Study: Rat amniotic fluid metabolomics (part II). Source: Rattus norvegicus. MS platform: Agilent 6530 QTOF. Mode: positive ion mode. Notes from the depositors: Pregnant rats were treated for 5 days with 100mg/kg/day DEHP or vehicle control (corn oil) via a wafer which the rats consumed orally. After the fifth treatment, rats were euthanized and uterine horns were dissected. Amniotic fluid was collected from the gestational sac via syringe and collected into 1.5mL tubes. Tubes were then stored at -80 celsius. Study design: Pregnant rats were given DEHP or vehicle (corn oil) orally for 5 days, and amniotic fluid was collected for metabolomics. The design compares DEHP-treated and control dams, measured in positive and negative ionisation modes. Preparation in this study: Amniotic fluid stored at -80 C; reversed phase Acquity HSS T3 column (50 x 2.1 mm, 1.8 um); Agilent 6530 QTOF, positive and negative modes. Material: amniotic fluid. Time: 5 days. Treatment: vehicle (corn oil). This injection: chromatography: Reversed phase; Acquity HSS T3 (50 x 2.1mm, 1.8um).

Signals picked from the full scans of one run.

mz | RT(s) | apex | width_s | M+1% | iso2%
628.292 | 1325 | 2.0e4 | 4 | 34 | 11
299.633 | 1325 | 1.5e4 | 4 | 29 | -
560.299 | 1325 | 1.4e4 | 3 | - | -
301.632 | 1325 | 1.4e4 | 5 | 31 | -
810.979 | 1325 | 1.3e4 | 3 | 99 | -
574.301 | 1325 | 1.2e4 | 4 | 54 | -
544.341 | 1326 | 1.1e6 | 3 | 31 | 6
566.323 | 1326 | 4.4e5 | 5 | 30 | -
291.648 | 1326 | 3.1e5 | 4 | 31 | -
568.339 | 1326 | 1.6e5 | 4 | 30 | 6
563.314 | 1326 | 1.2e5 | 3 | 63 | -
561.398 | 1326 | 8.5e4 | 5 | 33 | -
303.647 | 1326 | 3.8e4 | 5 | 34 | -
300.634 | 1326 | 3.0e4 | 4 | 34 | -
575.312 | 1326 | 3.0e4 | 3 | 61 | -
834.977 | 1326 | 2.5e4 | 3 | 89 | -
572.299 | 1326 | 1.6e4 | 3 | 61 | -
590.322 | 1326 | 5.0e4 | 4 | 35 | -
478.294 | 1326 | 2.5e4 | 4 | 29 | -
813.957 | 1326 | 1.3e4 | 2 | 88 | -
502.294 | 1327 | 1.7e5 | 3 | 27 | 6
526.294 | 1327 | 1.6e5 | 3 | 30 | 7
524.277 | 1327 | 3.7e4 | 4 | 30 | -
554.290 | 1327 | 3.6e4 | 3 | 61 | -
605.424 | 1327 | 2.9e4 | 4 | 33 | 9
542.791 | 1327 | 2.7e4 | 3 | - | -
530.291 | 1327 | 2.1e4 | 3 | 59 | -
282.624 | 1327 | 5.1e4 | 4 | 31 | -
270.624 | 1327 | 4.6e4 | 3 | 33 | -
548.279 | 1327 | 3.7e4 | 3 | 36 | -
496.341 | 1328 | 2.1e5 | 3 | 27 | 5
518.324 | 1328 | 1.9e5 | 3 | 26 | -
267.648 | 1328 | 1.0e5 | 3 | 26 | -
463.304 | 1329 | 1.5e4 | 4 | 34 | -
285.291 | 1330 | 1.5e5 | 3 | 18 | 2
307.272 | 1330 | 1.0e5 | 3 | 19 | -
323.255 | 1330 | 3.6e4 | 6 | 19 | -
507.329 | 1330 | 1.4e4 | 4 | - | -
551.355 | 1331 | 1.4e4 | 3 | 35 | 10
385.158 | 1331 | 1.3e4 | 2 | - | -
